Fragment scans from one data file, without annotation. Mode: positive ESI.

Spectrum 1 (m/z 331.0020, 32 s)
98.985 100
176.989 3

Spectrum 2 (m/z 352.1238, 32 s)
57.070 56
81.070 42
89.061 100
121.029 45
133.086 43
150.055 43
151.038 74
178.051 48
179.034 97
196.060 70

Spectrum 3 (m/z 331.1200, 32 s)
98.985 100
100.989 3
176.989 4

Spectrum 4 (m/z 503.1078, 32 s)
73.047 54
91.058 67
149.045 63
167.057 78
239.095 12
281.054 21
283.032 20
299.063 100
300.065 15
344.976 47

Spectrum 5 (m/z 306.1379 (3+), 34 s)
82.065 26
84.045 52
84.081 41
85.029 100
97.029 36
100.076 27
127.039 23
129.102 57
130.050 32
282.975 24

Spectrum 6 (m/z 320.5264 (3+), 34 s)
70.066 25
84.082 100
113.108 23
115.124 16
129.102 53
131.081 30
194.103 15
208.118 14
232.120 22
263.147 15

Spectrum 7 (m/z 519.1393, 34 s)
73.048 47
91.058 53
149.046 39
167.055 57
225.042 15
281.049 23
283.033 22
299.064 100
300.061 13
344.977 37

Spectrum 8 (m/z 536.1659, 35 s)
73.048 31
91.058 35
149.045 34
167.054 41
225.042 10
281.049 21
283.031 13
299.063 100
300.059 11
344.977 26

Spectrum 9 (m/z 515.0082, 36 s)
104.992 100
186.913 3
186.995 60
268.914 2
268.998 13

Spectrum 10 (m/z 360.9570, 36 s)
104.992 100
296.881 3

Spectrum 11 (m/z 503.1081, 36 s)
73.048 53
91.058 51
104.992 100
149.046 47
167.055 60
175.034 20
281.049 18
283.032 20
299.063 85
344.977 39

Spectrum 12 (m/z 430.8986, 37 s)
73.047 19
91.058 19
104.992 7
149.046 4
167.056 6
184.888 100
185.891 6
266.893 19
360.026 6
361.027 4

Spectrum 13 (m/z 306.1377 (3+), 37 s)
69.034 20
82.066 21
84.045 20
84.082 30
85.029 100
97.029 33
127.039 19
129.101 39
164.931 47
173.043 19

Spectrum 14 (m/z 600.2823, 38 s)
104.993 24
176.093 2
186.995 13
191.076 100
221.126 3
246.121 4
263.147 6
268.997 4
273.079 4
582.274 5

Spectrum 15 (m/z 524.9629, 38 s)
104.992 100
186.995 22
278.956 8

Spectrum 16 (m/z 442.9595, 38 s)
104.992 100
186.995 9
278.951 7

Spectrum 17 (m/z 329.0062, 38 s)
82.945 6
98.985 54
104.992 100
164.920 7
186.912 23
204.922 4
247.006 7

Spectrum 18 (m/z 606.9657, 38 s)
104.992 100
186.995 35
191.076 2
268.998 7
278.956 16

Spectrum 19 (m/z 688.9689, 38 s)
104.992 100
186.995 52
187.998 2
191.077 5
268.998 15
278.952 11

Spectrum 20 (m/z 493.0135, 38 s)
82.945 8
104.992 100
164.921 8
186.912 12
186.995 17
246.925 4
246.952 2
247.005 32
248.004 3
268.917 10

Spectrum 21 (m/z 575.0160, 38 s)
82.945 7
104.992 100
164.921 11
186.912 13
186.995 24
246.923 8
247.005 45
268.917 14
268.998 5
329.009 9

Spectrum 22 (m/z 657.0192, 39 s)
82.945 5
104.992 100
164.922 11
186.995 30
246.923 9
246.952 5
247.006 45
268.917 7
268.998 9
329.009 14

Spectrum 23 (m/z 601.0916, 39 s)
104.992 4
191.076 100
192.081 3
263.147 3
273.079 5
355.085 3

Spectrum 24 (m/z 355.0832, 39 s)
191.076 100
192.079 3

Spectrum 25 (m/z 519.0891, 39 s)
104.992 3
191.076 100
192.079 3

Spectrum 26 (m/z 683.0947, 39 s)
104.992 7
186.995 5
191.076 100
192.079 3
273.079 5
355.085 5

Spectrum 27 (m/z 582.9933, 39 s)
90.978 5
104.992 100
172.979 7
176.092 4
186.995 72
221.125 4
246.120 7
254.983 7
263.146 8
268.998 19

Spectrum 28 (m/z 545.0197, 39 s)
104.992 36
134.019 4
135.004 100
164.917 4
186.995 15
217.006 4
217.081 14
246.923 5
299.009 6
328.927 3

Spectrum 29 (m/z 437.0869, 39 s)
104.992 4
191.076 100
192.082 3

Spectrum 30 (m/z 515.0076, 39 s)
104.992 100
186.995 66
268.998 14

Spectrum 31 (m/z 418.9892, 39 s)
90.977 9
104.992 100
172.979 7
186.995 29

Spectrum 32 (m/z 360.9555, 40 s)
104.992 100
263.146 3

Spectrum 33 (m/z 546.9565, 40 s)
104.992 86
120.966 28
135.004 30
136.940 100
164.919 25
186.995 30
202.969 29
218.943 22
246.923 24
288.860 19

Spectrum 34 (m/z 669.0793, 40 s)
104.992 78
164.919 23
177.060 100
186.995 30
191.076 8
246.923 40
266.879 21
328.927 25
410.927 9
492.929 8

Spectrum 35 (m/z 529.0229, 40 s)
104.992 100
118.972 5
119.008 23
186.995 51
200.042 30
201.012 21
240.035 7
268.998 7
283.014 7
304.027 4

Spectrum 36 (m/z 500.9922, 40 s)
90.977 6
104.992 100
164.933 4
172.979 9
186.913 14
186.995 57
254.983 5
268.913 7
268.998 9
288.860 3

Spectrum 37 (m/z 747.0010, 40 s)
104.992 79
186.912 100
186.995 41
268.913 52
268.998 22
350.836 51
350.918 24
432.792 35
503.762 37
514.753 35

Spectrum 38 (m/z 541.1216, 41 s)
62.982 24
164.931 84
186.912 100
288.860 23
350.835 41
358.821 20
368.848 14
401.809 37
421.807 46
541.124 83

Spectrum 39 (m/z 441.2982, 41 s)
104.993 7
164.932 14
186.912 100
204.923 12
268.875 48
268.913 9
288.861 7
328.844 8
350.836 98
368.847 44

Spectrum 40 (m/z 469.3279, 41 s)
164.931 8
186.913 100
204.923 10
244.870 53
268.913 17
288.861 47
326.875 5
328.851 28
350.836 29
368.848 19

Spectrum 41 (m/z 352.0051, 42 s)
104.992 100
105.996 6
186.912 38
186.995 24
187.998 3
188.917 3
204.923 5
268.913 2
269.919 2

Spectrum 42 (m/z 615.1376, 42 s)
80.948 100
82.946 26
96.923 21
104.993 21
164.931 57
186.912 47
288.861 31
328.851 22
350.835 82
615.144 49

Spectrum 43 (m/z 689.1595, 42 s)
80.948 100
164.931 76
186.912 86
244.870 84
288.861 66
350.836 44
430.803 85
470.795 54
532.750 64
554.728 68

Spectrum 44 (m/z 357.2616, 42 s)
164.931 88
178.947 17
180.903 100
182.902 6
186.913 43
202.885 10
244.869 6
260.844 7
288.861 10
357.264 86

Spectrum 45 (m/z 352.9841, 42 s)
96.923 26
104.992 100
105.996 26
164.931 21
178.947 14
186.913 67
186.995 18
187.998 13
188.917 53
214.006 24

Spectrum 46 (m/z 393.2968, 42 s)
164.931 100
168.964 7
180.903 20
186.912 43
202.885 7
204.922 8
244.869 7
246.868 8
288.860 8
393.299 13

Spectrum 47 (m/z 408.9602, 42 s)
80.948 40
104.992 66
164.931 17
186.912 100
186.995 19
204.923 12
244.870 38
268.913 11
288.861 45
350.836 10

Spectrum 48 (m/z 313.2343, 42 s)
80.948 100
138.907 5
164.931 3
196.861 3
313.234 4

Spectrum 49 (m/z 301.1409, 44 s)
98.920 19
100.917 9
164.931 17
180.903 100
182.902 30
185.959 12
207.973 14
261.087 64
283.067 13
301.139 71

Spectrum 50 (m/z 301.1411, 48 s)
98.920 18
160.034 15
162.050 67
164.931 40
180.903 100
182.902 26
183.109 23
207.974 16
261.088 65
301.139 87

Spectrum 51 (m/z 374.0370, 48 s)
80.948 92
82.945 47
140.904 10
164.931 34
176.065 8
186.912 9
195.995 10
198.863 9
340.051 12
374.035 100

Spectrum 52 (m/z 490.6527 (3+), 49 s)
138.907 31
140.904 29
164.931 38
176.065 26
186.913 30
196.863 34
198.863 57
244.870 45
256.820 48
374.035 100

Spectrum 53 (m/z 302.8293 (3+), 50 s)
80.948 90
104.992 33
162.050 4
162.950 3
186.912 100
186.995 4
204.923 8
244.870 61
244.951 3
261.088 6

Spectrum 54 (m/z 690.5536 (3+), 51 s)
164.931 32
244.870 99
246.868 33
256.820 24
283.068 59
302.829 100
304.825 68
360.784 20
362.786 24
478.700 21

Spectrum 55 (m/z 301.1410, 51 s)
98.920 16
162.050 26
164.931 27
180.903 97
182.902 24
184.888 8
184.980 12
207.973 12
261.088 47
301.139 100

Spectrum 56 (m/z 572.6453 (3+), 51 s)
164.931 50
186.912 17
198.863 17
220.911 17
244.870 100
246.868 20
256.820 19
283.068 35
302.829 77
304.825 35

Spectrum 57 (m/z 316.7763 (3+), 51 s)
80.948 100
82.945 67
140.904 7
164.931 64
176.065 5
186.912 6
198.862 8
199.990 7
222.887 7
244.870 9

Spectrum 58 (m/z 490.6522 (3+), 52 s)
138.907 57
140.904 49
164.931 29
186.913 23
196.863 62
198.863 100
244.870 30
254.821 30
256.820 89
258.816 29

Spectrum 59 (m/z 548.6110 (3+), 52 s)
138.907 31
140.904 24
164.931 28
196.863 67
198.863 86
244.870 41
254.821 47
256.820 100
258.815 29
374.035 20

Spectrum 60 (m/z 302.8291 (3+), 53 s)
80.948 60
104.992 20
186.912 100
186.995 2
204.923 11
244.870 64
244.950 2
261.087 9

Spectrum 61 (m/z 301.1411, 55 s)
98.920 13
162.050 9
164.931 19
180.903 79
182.902 21
184.980 13
185.959 8
207.973 9
261.088 56
301.139 100

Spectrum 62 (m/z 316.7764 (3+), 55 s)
80.948 100
82.945 67
140.904 7
164.931 53
186.912 6
198.863 8
199.991 5
200.859 4
222.887 6
244.870 9

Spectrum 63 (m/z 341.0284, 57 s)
80.948 10
82.945 9
120.004 3
164.030 3
164.931 39
186.912 10
244.870 6
246.868 3
283.068 100
284.073 5

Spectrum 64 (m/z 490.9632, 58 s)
80.948 100
82.945 22
104.992 79
120.004 15
164.931 34
169.985 28
186.912 41
186.995 36
244.870 22
283.068 57

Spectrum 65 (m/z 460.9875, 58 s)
164.931 38
169.985 7
186.912 5
246.869 4
283.068 100
284.073 5
285.067 3
288.861 9
306.869 4
328.851 4

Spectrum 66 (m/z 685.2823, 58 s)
164.931 29
176.090 16
186.087 8
204.097 15
221.123 30
246.121 43
263.147 100
283.068 40
288.861 16
299.040 6

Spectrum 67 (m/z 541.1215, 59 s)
136.062 11
164.931 100
186.912 21
191.040 12
283.068 60
288.861 38
306.869 14
328.851 32
425.006 25
541.124 18

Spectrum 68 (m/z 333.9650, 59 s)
98.984 3
142.948 5
164.931 78
180.903 5
186.912 8
214.006 100
215.008 2
315.954 2
333.967 3

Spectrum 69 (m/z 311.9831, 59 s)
62.982 2
80.948 17
164.931 100
191.040 6
192.024 5
214.006 12

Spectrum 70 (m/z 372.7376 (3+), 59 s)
80.948 100
82.946 23
91.058 19
138.907 18
140.904 9
164.931 45
180.903 49
196.861 13
198.863 15
285.010 16

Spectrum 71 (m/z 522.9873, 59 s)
164.931 15
180.903 2
186.913 2
283.068 100
284.073 6
288.861 8
430.802 4

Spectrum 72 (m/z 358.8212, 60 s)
73.048 34
91.058 33
142.948 6
164.931 25
180.903 100
182.902 7
186.913 9
202.885 14
261.088 15
304.837 51

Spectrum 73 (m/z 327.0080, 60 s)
80.948 3
98.984 100
146.981 5
164.931 5
174.992 7
180.903 4
206.055 5

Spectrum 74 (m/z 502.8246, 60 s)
91.058 6
149.046 6
164.931 100
167.054 9
266.879 37
284.886 17
288.861 17
299.063 12
368.825 12
386.835 7

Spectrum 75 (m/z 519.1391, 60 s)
73.047 46
91.058 54
149.045 40
164.931 65
167.054 54
180.903 75
283.068 29
288.860 38
299.063 100
344.977 35

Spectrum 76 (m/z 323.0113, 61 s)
80.948 4
124.938 8
142.947 58
164.931 100
180.903 8
186.912 8
202.885 11
220.896 5
266.880 10
304.837 12

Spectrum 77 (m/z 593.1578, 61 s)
73.047 91
91.058 100
136.062 38
164.931 47
167.054 23
180.905 34
186.913 19
283.067 24
285.010 76
288.861 37

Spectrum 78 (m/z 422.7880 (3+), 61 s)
164.931 22
180.903 6
182.902 6
186.912 18
244.870 8
288.861 100
306.869 48
328.851 44
346.863 7
364.828 11

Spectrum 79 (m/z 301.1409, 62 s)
80.948 3
164.931 18
180.903 100
182.902 3
282.852 4
285.027 3
301.137 10

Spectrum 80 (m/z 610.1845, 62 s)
73.048 88
91.058 100
149.046 20
164.929 26
167.055 30
239.097 35
285.011 91
288.861 33
299.064 40
355.071 52

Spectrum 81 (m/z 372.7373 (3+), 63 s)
80.948 100
82.945 24
91.058 54
138.907 18
164.931 34
180.903 15
285.010 44
286.010 36
287.009 21
355.071 26

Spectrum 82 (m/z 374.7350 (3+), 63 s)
80.948 60
82.945 31
91.058 10
140.904 10
164.931 100
196.881 10
198.862 11
222.887 17
244.870 26
356.772 10

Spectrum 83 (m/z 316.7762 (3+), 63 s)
80.948 33
82.946 21
142.947 3
164.931 100
186.912 8
196.880 5
198.862 3
222.888 8
244.870 10
276.832 2

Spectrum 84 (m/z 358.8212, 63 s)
73.048 67
91.058 76
164.931 24
180.903 100
186.912 11
202.885 13
304.836 48
324.986 12
342.998 13
344.974 10

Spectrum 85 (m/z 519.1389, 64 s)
73.047 50
91.058 55
149.045 42
164.931 33
167.054 57
180.903 41
283.032 21
288.861 21
299.063 100
344.977 35

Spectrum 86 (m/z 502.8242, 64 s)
73.048 12
91.058 13
149.045 13
164.931 100
167.055 18
266.879 39
284.886 18
288.861 17
299.063 24
368.825 12

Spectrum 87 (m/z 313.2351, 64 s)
57.070 6
80.948 100
138.907 4
164.931 41
180.903 5
196.882 7
197.042 19
272.837 9
299.063 15
313.234 38

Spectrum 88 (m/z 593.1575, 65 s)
73.048 81
91.058 100
136.062 46
164.929 26
167.055 21
239.096 19
285.010 69
288.859 21
299.060 25
355.071 20

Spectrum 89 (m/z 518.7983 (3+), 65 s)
149.045 26
164.931 21
167.054 32
180.903 31
281.048 17
282.853 15
288.860 15
299.063 100
306.868 12
344.977 30

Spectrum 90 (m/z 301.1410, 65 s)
70.066 4
84.082 2
162.050 3
164.931 15
180.903 100
182.902 3
282.852 4
283.045 4
285.032 6
301.138 14

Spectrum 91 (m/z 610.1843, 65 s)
73.047 96
91.058 100
149.045 28
164.931 40
167.056 35
221.083 22
239.095 35
285.010 75
299.062 37
355.070 52

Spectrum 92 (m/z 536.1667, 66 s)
73.048 30
91.058 30
149.046 36
164.931 26
167.055 44
180.903 15
281.049 23
288.861 24
299.064 100
344.978 26

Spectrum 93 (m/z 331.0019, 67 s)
96.922 4
98.985 100
142.947 6
152.031 5
164.931 4
201.030 16
285.052 12
294.844 5
312.063 7
313.046 8

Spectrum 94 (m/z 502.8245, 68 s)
91.058 11
149.045 11
164.931 100
167.054 14
186.912 11
266.879 37
284.886 20
288.860 16
299.063 21
368.824 12

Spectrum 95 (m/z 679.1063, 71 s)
97.029 24
136.062 100
217.057 14
322.038 16
340.050 86
372.023 75
374.035 81
406.008 85
550.057 18
679.107 14

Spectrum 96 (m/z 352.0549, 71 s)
120.004 32
174.014 17
189.023 17
205.985 49
223.012 100
227.042 15
301.038 28
307.030 26
335.031 36
352.052 50

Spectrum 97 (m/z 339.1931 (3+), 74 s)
84.082 94
86.097 82
97.029 61
102.055 31
129.102 83
130.050 26
136.062 54
142.947 100
186.124 19
399.244 19

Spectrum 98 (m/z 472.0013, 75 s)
97.029 9
124.938 50
136.062 17
142.949 25
204.903 14
222.915 100
238.968 7
250.093 11
318.934 6
374.037 9

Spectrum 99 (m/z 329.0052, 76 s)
70.066 2
98.985 100
174.992 4
201.030 3
285.051 2

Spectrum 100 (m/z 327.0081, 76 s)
98.985 100
136.062 3
174.992 5
267.883 4

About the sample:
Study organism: Rattus norvegicus
Instrument: Thermo Q Exactive HF-X Orbitrap
This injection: method: positive ion mode, reversed phase HSS T3; material: Rat H9C2 cell line; chromatography: Reversed phase; ACQUITY UPLC HSS T3 (100 x 2.1mm,1.8um)
Project: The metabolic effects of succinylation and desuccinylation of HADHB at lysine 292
